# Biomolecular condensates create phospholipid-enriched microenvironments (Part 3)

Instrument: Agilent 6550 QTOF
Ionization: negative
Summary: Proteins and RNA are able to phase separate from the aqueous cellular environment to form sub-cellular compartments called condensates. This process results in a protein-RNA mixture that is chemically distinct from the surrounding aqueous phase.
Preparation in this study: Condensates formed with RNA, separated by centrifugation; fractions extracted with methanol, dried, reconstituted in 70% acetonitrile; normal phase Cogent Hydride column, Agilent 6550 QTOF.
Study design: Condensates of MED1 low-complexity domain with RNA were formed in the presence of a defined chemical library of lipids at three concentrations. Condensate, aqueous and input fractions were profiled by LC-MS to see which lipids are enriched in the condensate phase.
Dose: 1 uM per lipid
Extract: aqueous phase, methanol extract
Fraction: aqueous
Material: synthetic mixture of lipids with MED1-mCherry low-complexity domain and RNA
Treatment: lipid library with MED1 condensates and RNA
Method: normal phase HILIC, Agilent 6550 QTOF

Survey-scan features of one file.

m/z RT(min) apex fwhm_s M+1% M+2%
127.002 25.59 7.9e3 25 - -
157.088 25.59 7.6e3 16 - -
449.166 25.59 6.5e3 23 - -
235.097 25.59 5.6e3 7 - -
369.994 25.59 3.8e3 5 - -
208.992 25.61 2.6e4 30 - -
210.989 25.61 7.4e3 21 - -
254.995 25.61 6.8e3 23 - -
370.991 25.61 4.6e3 7 - -
296.009 25.62 2.5e4 22 - -
354.031 25.62 1.5e4 21 - -
269.007 25.62 7.5e3 21 - -
679.108 25.62 6.8e3 14 - -
308.035 25.62 6.8e3 11 - -
277.999 25.62 6.4e3 15 - -
283.010 25.62 4.4e3 13 - -
455.009 25.62 3.7e3 8 - -
368.999 25.62 3.5e3 5 - -
311.021 25.64 3.9e4 20 - -
252.002 25.64 2.5e4 21 - -
297.006 25.64 2.4e4 22 20 -
222.011 25.64 1.7e4 32 - -
353.033 25.64 1.1e4 22 - -
251.007 25.64 1.0e4 16 - -
118.035 25.64 6.9e3 22 - -
206.999 25.64 6.4e3 17 - -
352.032 25.64 5.1e3 15 - -
168.027 25.64 5.1e3 8 - -
322.006 25.64 4.9e3 9 - -
336.021 25.64 4.5e3 10 - -
314.008 25.64 4.0e3 8 - -
34.968 25.64 3.5e3 7 - -
252.998 25.65 2.7e4 23 - -
309.028 25.65 2.3e4 20 - -
265.025 25.65 1.6e4 9 - -
355.027 25.65 1.4e4 20 24 -
172.030 25.65 7.8e3 19 - -
293.015 25.65 6.5e3 18 - -
278.996 25.65 5.3e3 12 - -
440.993 25.65 5.0e3 10 - -
209.026 25.65 4.6e3 11 - -
372.166 25.65 3.8e3 6 - -
161.046 25.65 3.3e3 10 - -
447.036 25.65 3.3e3 7 - -
266.017 25.67 4.0e4 17 - -
267.014 25.67 3.9e4 23 - -
233.043 25.67 3.1e4 21 - -
295.012 25.67 1.6e4 21 - -
158.940 25.67 1.3e4 104 - -
268.013 25.67 8.3e3 21 - -
463.182 25.67 6.0e3 18 - -
326.029 25.67 4.5e3 14 - -
188.038 25.67 4.2e3 7 - -
223.009 25.69 2.4e4 27 - -
312.022 25.69 7.1e3 26 - -
209.993 25.69 6.3e3 18 - -
321.006 25.69 4.2e3 10 - -
337.016 25.69 4.0e3 12 - -
191.035 25.70 1.2e4 11 - -
225.003 25.70 8.3e3 24 - -
248.042 25.70 5.3e3 7 - -
235.041 25.72 1.4e4 17 - -
665.093 25.72 5.7e3 14 - -
703.049 25.72 3.7e3 5 - -
163.040 25.74 1.4e4 98 - -
243.990 25.74 4.7e3 8 - -
207.046 25.74 4.6e3 10 - -
125.061 25.74 4.2e3 6 - -
289.030 25.74 3.4e3 4 - -
145.044 25.75 1.1e4 14 - -
717.064 25.75 5.6e3 11 - -
671.141 25.75 3.9e3 12 - -
205.050 25.75 3.7e3 12 - -
229.081 25.77 3.8e3 7 - -
269.212 25.77 3.8e3 11 - -
42.002 25.79 1.8e4 122 - -
388.981 25.79 9.6e3 16 - -
215.041 25.79 8.5e3 8 - -
681.066 25.79 7.5e3 15 - -
485.200 25.79 5.0e3 10 - -
164.042 25.80 1.6e4 89 - -
145.049 25.80 1.3e4 13 - -
695.082 25.80 7.7e3 17 - -
733.038 25.80 6.0e3 10 - -
205.031 25.80 5.1e3 8 - -
719.024 25.80 4.9e3 10 - -
285.170 25.82 8.2e3 39 - -
282.106 25.82 7.0e3 20 - -
356.171 25.82 6.6e3 21 - -
280.161 25.82 5.3e3 10 - -
267.158 25.82 4.7e3 18 - -
770.994 25.82 4.2e3 5 - -
225.185 25.82 3.8e3 4 - -
339.216 25.82 3.4e3 5 - -
191.108 25.82 3.3e3 6 - -
281.156 25.84 1.7e4 13 - -
265.180 25.84 1.7e4 146 - -
655.420 25.84 1.6e4 20 37 -
367.177 25.84 1.4e4 24 - -
436.979 25.84 1.3e4 12 37 -
